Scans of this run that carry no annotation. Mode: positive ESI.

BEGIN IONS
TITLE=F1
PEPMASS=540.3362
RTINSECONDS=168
428.2509 28
427.2480 100
330.1904 35
308.1835 16
211.1231 54
195.0905 10
183.1256 62
126.0246 13
86.0597 13
70.0255 13
END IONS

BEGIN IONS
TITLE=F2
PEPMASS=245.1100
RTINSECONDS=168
245.1107 7
217.1129 6
172.0870 19
154.0467 100
153.0389 13
125.0403 4
120.0494 48
103.0206 7
98.0251 5
70.0255 15
END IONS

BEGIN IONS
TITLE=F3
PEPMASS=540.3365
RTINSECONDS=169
428.2514 29
427.2481 100
330.1906 35
308.1833 17
211.1233 54
195.0906 9
183.1256 60
126.0245 12
86.0600 14
70.0257 15
END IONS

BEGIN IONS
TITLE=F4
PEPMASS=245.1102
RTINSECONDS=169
188.0472 22
170.0345 18
159.0652 52
154.0468 100
146.0323 47
132.0513 29
130.0351 26
120.0495 57
118.0338 18
70.0257 18
END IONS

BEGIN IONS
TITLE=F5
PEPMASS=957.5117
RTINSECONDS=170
644.3398 18
616.3445 9
531.2534 13
436.2490 11
434.1974 28
406.2007 9
315.1609 16
314.1581 100
226.0992 17
217.0983 10
END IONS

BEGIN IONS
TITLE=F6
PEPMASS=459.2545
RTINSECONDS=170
361.1848 15
360.1815 58
264.1259 21
263.1228 100
197.1064 16
195.0907 5
169.1085 32
126.0245 11
98.0255 9
70.0256 28
END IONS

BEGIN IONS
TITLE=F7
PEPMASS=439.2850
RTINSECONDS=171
327.1981 13
326.1951 60
230.1386 16
229.1356 100
211.1230 11
183.1256 20
126.0245 9
98.0255 8
86.0599 11
70.0255 20
END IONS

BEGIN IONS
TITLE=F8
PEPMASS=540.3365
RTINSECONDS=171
428.2514 28
427.2482 100
330.1904 34
308.1836 16
211.1233 53
195.0907 9
183.1257 61
126.0246 12
86.0601 14
70.0256 15
END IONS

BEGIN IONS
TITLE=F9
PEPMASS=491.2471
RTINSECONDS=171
344.1706 18
245.1104 100
233.1097 37
227.0832 20
217.1130 18
199.0860 19
183.1253 26
136.0466 28
120.0494 45
70.0254 25
END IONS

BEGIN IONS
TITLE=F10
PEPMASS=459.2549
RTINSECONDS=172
361.1851 15
360.1815 57
264.1261 21
263.1227 100
197.1063 16
195.0905 5
169.1085 31
126.0248 10
98.0256 9
70.0256 27
END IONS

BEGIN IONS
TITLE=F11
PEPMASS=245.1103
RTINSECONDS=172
245.1104 6
217.1128 6
172.0873 17
154.0468 100
153.0391 13
121.0527 5
120.0496 81
103.0204 9
98.0254 20
70.0257 15
END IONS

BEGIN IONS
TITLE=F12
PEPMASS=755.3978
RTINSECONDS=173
441.2463 18
440.2440 60
343.1868 10
244.1112 11
230.1391 14
229.1356 100
212.0823 68
184.0848 12
86.0601 11
70.0255 9
END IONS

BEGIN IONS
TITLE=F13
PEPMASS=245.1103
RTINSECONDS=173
245.1104 7
217.1127 6
172.0875 18
154.0468 100
153.0387 14
120.0495 81
103.0205 11
98.0253 20
86.0598 4
70.0257 16
END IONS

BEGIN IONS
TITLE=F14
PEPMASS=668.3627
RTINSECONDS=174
441.2469 11
440.2438 38
343.1866 8
309.1342 7
230.1388 14
229.1357 100
212.0823 54
201.1018 10
184.0849 12
167.0565 8
END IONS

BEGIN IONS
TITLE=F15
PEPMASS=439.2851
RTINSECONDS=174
327.1982 13
326.1952 53
230.1384 15
229.1356 100
211.1231 12
183.1255 24
126.0247 9
98.0256 8
86.0601 13
70.0254 21
END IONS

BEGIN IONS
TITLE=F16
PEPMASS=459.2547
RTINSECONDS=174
361.1839 15
360.1814 58
264.1257 20
263.1227 100
197.1060 18
169.1084 33
126.0246 10
120.0492 8
98.0256 8
70.0256 26
END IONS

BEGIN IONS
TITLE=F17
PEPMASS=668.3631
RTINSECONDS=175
441.2463 8
440.2439 29
309.1339 7
230.1387 14
229.1357 100
212.0823 53
201.1021 11
184.0846 12
167.0563 10
70.0256 9
END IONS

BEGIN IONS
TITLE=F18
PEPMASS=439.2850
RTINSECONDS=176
327.1980 9
326.1949 45
230.1384 16
229.1355 100
211.1233 43
184.1290 9
183.1255 65
120.0495 10
86.0599 17
70.0255 23
END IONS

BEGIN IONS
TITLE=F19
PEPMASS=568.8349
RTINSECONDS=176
468.2402 24
339.1916 14
326.1948 12
231.0974 13
230.0944 100
229.1356 8
226.0992 24
213.0666 14
129.0722 10
70.0255 8
END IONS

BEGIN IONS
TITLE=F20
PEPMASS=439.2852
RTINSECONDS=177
326.1949 18
230.1388 10
229.1355 67
212.1261 10
211.1232 68
184.1289 14
183.1257 100
116.0389 15
86.0599 15
70.0256 27
END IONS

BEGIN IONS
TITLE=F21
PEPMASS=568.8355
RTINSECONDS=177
468.2411 26
339.1913 16
326.1950 22
231.0964 13
230.0943 100
229.1357 18
226.0995 24
213.0666 15
129.0722 12
70.0256 11
END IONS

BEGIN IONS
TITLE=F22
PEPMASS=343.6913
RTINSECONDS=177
311.1693 18
229.1356 44
214.1093 100
197.0810 38
186.1117 25
169.0834 55
157.0822 16
155.0549 20
112.0547 27
70.0254 49
END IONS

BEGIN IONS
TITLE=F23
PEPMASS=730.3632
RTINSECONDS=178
730.3615 76
488.2828 13
340.1215 20
245.1510 13
244.1478 100
226.1354 19
217.1134 28
147.0854 12
129.0724 13
70.0255 10
END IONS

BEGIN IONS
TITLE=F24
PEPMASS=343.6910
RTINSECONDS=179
311.1682 20
229.1355 53
214.1094 100
197.0813 39
186.1116 29
169.0832 56
157.0819 20
155.0546 23
112.0544 31
70.0257 56
END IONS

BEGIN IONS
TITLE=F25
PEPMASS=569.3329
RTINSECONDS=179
468.2406 27
339.1916 15
326.1947 15
232.0816 12
231.0785 100
230.0945 23
229.1359 15
226.0989 26
129.0724 13
70.0257 13
END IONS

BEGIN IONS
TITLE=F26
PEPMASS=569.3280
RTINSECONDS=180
468.2407 26
337.2118 20
265.1019 28
243.1167 18
231.0785 100
229.1353 42
226.0996 27
217.1131 26
136.0468 21
129.0723 18
END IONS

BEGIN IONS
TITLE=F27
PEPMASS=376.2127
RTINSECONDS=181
229.1354 58
170.0343 13
169.1085 18
159.0650 13
136.0466 31
129.0723 16
120.0493 100
110.0390 15
86.0602 15
70.0255 36
END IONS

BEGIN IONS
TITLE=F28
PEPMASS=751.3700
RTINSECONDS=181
751.3694 78
490.2334 32
489.2301 100
360.1819 29
326.1593 62
263.1227 86
261.1071 57
233.1098 37
197.1066 33
166.0610 29
END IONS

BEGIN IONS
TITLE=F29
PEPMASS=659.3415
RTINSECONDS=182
659.3408 23
345.1733 21
344.1705 100
229.1001 21
227.0835 53
199.0858 28
169.0716 47
141.0740 27
120.0495 28
70.0257 15
END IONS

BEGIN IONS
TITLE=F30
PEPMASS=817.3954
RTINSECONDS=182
815.4416 24
814.4494 24
728.2227 35
727.2204 100
630.2448 25
629.2424 71
244.1112 27
229.1355 29
226.0991 24
129.0722 32
END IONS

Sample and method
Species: Paenibacillus
MS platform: impact HD
Medium: Nutrient Broth
Time: 48 h
Treatment: coffee extract
Material: bacterial culture extract
Project: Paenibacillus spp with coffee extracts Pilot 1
